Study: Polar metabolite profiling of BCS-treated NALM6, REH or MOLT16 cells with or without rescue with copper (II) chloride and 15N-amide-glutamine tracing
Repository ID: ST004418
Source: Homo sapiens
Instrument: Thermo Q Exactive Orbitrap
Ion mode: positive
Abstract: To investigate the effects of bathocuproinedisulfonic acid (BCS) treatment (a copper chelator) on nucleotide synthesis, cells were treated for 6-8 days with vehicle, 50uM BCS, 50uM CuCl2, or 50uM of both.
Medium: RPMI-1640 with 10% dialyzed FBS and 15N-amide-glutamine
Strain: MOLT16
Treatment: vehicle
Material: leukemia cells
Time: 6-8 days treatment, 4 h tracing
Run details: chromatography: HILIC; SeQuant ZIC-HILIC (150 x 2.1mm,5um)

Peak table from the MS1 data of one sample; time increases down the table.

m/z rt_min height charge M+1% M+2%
461.358 7.31 2.4e5 - - -
391.097 7.31 2.2e5 - - -
196.061 7.31 2.1e5 - - -
195.062 7.31 1.9e5 - - -
178.035 7.31 1.2e5 - - -
347.096 7.31 1.1e5 - - -
123.067 7.33 1.0e6 - - -
173.092 7.33 9.9e5 - - -
143.082 7.33 9.8e5 - - -
156.077 7.33 9.5e5 - - -
170.093 7.33 9.4e5 - - -
131.082 7.33 9.3e5 - - -
127.087 7.33 9.2e5 - - -
152.082 7.33 9.0e5 - - -
166.098 7.33 8.9e5 - - -
263.086 7.33 8.7e5 - - -
213.087 7.33 8.3e5 - - -
168.012 7.33 8.3e5 - - -
190.109 7.33 8.0e5 - - -
181.109 7.33 8.0e5 - - -
73.076 7.33 7.9e5 - - -
219.098 7.33 7.9e5 - - -
194.104 7.33 7.9e5 - - -
193.109 7.33 7.8e5 - - -
233.076 7.33 7.7e5 - - -
149.071 7.33 7.6e5 - - -
175.098 7.33 7.5e5 - - -
337.030 7.33 7.4e5 - - -
184.108 7.33 7.4e5 - - -
138.066 7.33 7.4e5 - - -
434.934 7.33 7.4e5 - - -
165.077 7.33 7.3e5 - - -
209.103 7.33 7.0e5 - - -
139.098 7.33 7.0e5 - - -
129.066 7.33 6.7e5 - - -
129.102 7.33 6.6e5 - - -
174.076 7.33 6.3e5 - - -
141.077 7.33 6.3e5 - - -
155.045 7.33 6.2e5 - - -
102.066 7.33 6.2e5 - - -
